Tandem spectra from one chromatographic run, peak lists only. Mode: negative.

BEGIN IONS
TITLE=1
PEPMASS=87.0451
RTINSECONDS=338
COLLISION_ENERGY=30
87.045 100
55.329 38
END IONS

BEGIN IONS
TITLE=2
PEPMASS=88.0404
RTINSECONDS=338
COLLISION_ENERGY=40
88.040 100
79.394 3
END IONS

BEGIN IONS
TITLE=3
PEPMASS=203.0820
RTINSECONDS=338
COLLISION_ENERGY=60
59.014 100
201.071 68
END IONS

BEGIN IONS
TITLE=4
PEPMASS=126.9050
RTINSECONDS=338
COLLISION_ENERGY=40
126.905 100
59.014 3
70.058 2
END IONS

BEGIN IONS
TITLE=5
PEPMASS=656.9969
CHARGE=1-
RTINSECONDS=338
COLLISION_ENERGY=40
203.087 100
202.079 99
201.072 42
246.982 33
141.017 26
328.985 23
59.014 16
410.989 10
482.449 4
173.014 3
END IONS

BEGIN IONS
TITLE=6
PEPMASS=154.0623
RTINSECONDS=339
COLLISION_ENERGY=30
112.052 100
154.063 94
112.526 78
88.158 73
87.729 72
90.249 65
89.310 64
66.817 62
END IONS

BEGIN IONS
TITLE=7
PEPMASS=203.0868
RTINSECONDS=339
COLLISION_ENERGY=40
203.087 100
59.014 92
201.071 61
159.035 4
END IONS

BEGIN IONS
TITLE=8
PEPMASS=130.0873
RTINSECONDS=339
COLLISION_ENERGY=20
130.087 100
61.988 13
77.404 6
77.334 5
52.609 5
END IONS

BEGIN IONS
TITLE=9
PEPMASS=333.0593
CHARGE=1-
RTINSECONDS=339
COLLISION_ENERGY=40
202.079 100
203.087 96
333.059 75
78.959 63
152.996 60
201.071 53
241.012 30
96.970 14
171.006 5
123.132 4
92.950 4
END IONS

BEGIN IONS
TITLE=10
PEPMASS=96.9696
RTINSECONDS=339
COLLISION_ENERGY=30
78.959 100
96.970 57
END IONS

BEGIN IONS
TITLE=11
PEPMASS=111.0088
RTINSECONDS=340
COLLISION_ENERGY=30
111.010 100
79.974 59
91.979 59
68.026 58
END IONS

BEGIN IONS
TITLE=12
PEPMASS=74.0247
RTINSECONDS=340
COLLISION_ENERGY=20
74.025 100
51.258 3
56.665 3
60.396 3
END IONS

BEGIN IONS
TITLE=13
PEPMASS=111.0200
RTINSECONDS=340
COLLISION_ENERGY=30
111.020 100
58.665 8
71.424 7
57.179 7
82.699 7
END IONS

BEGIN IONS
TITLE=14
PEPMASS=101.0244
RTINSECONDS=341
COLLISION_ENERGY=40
68.074 100
62.908 97
END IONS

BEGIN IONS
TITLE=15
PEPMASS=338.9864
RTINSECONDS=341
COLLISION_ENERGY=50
203.087 100
202.079 96
201.071 58
78.959 30
183.011 11
96.970 6
123.018 6
END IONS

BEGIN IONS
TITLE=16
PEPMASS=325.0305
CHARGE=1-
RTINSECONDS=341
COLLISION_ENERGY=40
78.959 100
202.079 69
203.087 58
243.027 38
201.072 37
96.970 7
160.962 4
242.965 3
128.894 3
230.775 3
END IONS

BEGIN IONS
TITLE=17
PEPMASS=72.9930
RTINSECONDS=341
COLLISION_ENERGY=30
72.993 100
69.381 12
END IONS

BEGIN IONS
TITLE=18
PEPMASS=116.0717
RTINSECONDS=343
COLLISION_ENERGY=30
116.072 100
99.926 32
END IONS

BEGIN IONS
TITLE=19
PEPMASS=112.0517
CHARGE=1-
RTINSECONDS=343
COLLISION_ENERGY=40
54.723 100
53.402 98
89.030 87
51.767 86
96.503 82
81.057 82
68.299 80
END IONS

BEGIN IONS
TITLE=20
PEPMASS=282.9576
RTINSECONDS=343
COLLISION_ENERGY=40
78.959 100
203.087 71
202.079 70
200.955 70
59.014 54
201.072 45
201.025 6
141.018 3
93.911 3
200.979 3
77.885 3
END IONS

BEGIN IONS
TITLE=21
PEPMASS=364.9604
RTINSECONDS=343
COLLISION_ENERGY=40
202.079 100
203.087 96
200.955 78
78.959 64
201.071 49
59.014 40
282.958 25
201.027 10
141.017 5
200.979 5
63.088 4
340.792 4
86.978 4
76.949 4
203.029 4
102.880 4
57.957 3
END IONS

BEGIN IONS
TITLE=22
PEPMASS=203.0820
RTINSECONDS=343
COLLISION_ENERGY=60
59.014 100
201.072 75
101.034 5
END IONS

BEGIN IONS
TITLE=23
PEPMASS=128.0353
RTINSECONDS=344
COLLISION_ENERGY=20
128.036 100
51.982 2
55.913 2
END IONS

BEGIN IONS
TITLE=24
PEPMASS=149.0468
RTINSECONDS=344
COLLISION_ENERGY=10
149.047 100
61.989 85
63.993 73
END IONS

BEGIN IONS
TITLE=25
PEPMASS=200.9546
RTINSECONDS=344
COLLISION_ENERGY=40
59.014 100
78.959 15
157.037 4
159.015 2
111.091 1
END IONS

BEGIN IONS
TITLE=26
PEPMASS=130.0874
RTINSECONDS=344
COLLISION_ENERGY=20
130.088 100
52.064 6
END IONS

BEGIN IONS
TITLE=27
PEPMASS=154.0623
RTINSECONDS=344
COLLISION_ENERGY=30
154.062 100
112.052 85
98.201 61
129.968 55
119.242 53
END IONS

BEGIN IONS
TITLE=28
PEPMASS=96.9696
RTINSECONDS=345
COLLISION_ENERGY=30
78.959 100
96.970 65
END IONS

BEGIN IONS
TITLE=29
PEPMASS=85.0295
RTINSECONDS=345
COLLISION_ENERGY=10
85.030 100
57.993 50
END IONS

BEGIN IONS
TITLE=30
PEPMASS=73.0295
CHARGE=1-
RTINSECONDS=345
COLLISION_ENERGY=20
59.314 100
70.425 99
52.015 89
54.662 85
69.697 84
52.493 82
56.812 81
68.841 79
58.620 79
50.684 79
68.808 77
59.355 74
60.185 73
61.108 72
58.192 70
51.091 69
57.636 68
END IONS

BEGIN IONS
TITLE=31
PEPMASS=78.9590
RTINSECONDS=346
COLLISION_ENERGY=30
78.959 100
72.897 1
END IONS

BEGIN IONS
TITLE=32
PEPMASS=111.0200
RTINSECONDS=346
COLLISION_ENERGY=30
111.020 100
68.026 11
50.989 8
END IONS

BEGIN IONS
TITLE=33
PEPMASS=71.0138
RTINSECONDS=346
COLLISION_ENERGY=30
71.014 100
54.333 15
END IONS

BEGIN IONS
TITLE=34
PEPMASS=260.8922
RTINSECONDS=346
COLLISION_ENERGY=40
202.079 100
203.087 96
78.959 60
201.071 52
260.892 32
178.960 18
104.933 4
164.106 4
254.051 4
218.030 4
END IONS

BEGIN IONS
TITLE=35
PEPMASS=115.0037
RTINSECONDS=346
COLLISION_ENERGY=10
71.014 100
115.004 65
END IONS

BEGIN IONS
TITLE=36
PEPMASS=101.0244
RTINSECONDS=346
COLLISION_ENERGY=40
80.968 100
END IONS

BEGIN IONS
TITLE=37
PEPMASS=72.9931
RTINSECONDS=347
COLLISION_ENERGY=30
72.993 100
51.894 15
END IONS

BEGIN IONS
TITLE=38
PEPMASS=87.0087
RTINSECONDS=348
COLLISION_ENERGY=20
87.009 100
56.478 39
END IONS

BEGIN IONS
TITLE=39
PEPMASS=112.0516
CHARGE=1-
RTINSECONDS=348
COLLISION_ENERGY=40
109.366 100
79.483 93
END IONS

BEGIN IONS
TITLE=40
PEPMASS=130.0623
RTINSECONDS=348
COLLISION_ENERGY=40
88.041 100
124.405 66
54.521 65
70.455 64
123.253 64
END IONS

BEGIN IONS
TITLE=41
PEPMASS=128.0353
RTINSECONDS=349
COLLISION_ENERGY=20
128.035 100
80.881 2
74.917 2
END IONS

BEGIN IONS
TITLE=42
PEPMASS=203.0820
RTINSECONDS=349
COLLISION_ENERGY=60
59.014 100
201.071 64
END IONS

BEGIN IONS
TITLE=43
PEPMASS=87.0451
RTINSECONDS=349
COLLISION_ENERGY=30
87.009 100
END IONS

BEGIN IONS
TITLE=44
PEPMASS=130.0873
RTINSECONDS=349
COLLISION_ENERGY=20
130.088 100
72.836 5
END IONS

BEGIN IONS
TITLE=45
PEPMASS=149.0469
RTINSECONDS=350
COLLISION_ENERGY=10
149.048 100
61.988 97
63.993 76
END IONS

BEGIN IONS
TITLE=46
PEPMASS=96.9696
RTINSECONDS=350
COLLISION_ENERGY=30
78.959 100
96.970 64
61.571 2
64.250 2
61.797 1
END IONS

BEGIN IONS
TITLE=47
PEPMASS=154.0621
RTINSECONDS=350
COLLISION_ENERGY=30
154.063 100
67.908 71
50.948 62
116.768 57
151.801 57
END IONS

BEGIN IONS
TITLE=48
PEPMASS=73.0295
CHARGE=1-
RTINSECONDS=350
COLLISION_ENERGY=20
62.631 100
54.068 100
54.225 93
50.634 89
END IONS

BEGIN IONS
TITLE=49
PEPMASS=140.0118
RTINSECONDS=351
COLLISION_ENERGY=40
78.959 100
59.014 10
140.012 7
END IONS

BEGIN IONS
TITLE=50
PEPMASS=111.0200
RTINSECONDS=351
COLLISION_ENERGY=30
111.020 100
68.025 12
81.877 9
END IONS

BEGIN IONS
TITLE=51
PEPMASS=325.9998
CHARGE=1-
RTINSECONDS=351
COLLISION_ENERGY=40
202.079 100
203.087 95
201.072 63
78.959 52
243.997 29
59.014 20
184.960 13
95.941 4
80.975 3
202.978 3
END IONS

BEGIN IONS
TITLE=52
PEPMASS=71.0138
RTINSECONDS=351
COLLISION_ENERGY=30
71.014 100
55.218 12
END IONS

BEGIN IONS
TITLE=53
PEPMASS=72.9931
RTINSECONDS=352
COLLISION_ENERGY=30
73.030 100
72.993 28
END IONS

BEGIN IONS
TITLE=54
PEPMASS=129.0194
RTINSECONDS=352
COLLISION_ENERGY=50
84.272 100
102.659 88
57.694 87
103.793 86
50.800 83
87.636 83
55.216 82
END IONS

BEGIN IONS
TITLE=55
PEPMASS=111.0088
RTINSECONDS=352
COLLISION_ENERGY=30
111.020 100
111.011 16
111.030 14
111.000 14
END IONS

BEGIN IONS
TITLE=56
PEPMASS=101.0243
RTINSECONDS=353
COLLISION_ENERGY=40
72.350 100
65.655 93
END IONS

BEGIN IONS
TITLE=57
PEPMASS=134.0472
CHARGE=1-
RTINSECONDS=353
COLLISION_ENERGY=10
134.047 100
66.022 1
END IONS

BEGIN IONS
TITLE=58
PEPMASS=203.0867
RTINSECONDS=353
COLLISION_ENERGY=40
203.087 100
59.014 64
201.071 50
60.017 3
END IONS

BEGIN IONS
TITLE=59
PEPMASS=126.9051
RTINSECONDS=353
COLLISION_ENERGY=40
126.905 100
59.014 3
121.042 2
END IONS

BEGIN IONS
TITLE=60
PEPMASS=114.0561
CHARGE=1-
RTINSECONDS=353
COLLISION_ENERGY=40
114.056 100
60.206 16
50.052 12
50.613 11
90.896 11
57.219 11
51.676 10
56.307 10
107.219 10
END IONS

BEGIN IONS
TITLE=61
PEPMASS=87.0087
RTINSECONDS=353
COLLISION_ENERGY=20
87.045 100
87.009 87
END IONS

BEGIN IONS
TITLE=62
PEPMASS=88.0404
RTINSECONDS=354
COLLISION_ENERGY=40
88.040 100
END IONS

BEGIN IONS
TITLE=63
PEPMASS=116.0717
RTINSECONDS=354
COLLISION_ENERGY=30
116.072 100
99.926 47
END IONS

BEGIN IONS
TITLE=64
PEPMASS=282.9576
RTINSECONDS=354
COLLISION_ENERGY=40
202.079 100
203.087 92
59.014 53
78.959 51
201.071 50
200.955 31
201.026 18
62.913 4
END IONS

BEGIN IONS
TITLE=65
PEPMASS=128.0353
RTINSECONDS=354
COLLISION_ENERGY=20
128.035 100
64.388 2
63.433 2
63.492 2
END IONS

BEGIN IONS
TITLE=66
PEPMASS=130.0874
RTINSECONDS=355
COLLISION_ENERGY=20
130.088 100
61.988 10
END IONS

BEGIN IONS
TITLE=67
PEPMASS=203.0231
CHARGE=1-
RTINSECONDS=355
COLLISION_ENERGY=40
59.014 100
201.071 53
203.025 14
159.035 6
61.018 5
86.075 5
END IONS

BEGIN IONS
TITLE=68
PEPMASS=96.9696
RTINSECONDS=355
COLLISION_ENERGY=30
78.959 100
96.970 67
76.357 4
77.262 4
56.336 4
71.291 3
63.869 3
END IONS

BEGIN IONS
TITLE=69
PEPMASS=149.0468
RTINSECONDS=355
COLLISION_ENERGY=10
149.047 100
63.993 81
61.988 68
93.020 15
103.088 14
END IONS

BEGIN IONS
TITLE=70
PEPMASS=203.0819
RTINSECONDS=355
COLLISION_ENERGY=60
59.014 100
201.072 48
END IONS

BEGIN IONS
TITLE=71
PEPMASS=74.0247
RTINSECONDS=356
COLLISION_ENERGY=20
74.025 100
55.109 3
END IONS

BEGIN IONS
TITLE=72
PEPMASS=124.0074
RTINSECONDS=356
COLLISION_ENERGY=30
123.902 100
124.007 35
124.041 16
END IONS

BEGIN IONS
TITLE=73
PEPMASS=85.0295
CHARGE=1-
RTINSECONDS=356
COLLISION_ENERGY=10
85.030 100
57.994 28
END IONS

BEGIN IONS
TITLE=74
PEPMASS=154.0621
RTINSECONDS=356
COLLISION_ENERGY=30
154.063 100
112.052 80
57.737 48
99.208 40
50.406 39
END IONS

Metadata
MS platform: Thermo Orbitrap Exploris 120
Preparation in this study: 25 mg colon homogenized in 80% methanol, extracted at -20°C, dried, reconstituted; HILIC (Atlantis BEH Z-HILIC) LC-MS on Orbitrap Exploris 120, negative ESI, m/z 70-1050; pooled QC.
Method: QC scan range m/z 70-1050
Run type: pooled QC
Sample: chromatography: HILIC; Atlantis Premier BEH Z-HILIC Column (2.1 × 100 mm, 1.7 μm); material: Colon
Project: Untargeted metabolomics of the colon tissues from TIGARf/f mice and TIGARf/fVil1-Cre mice
Accession: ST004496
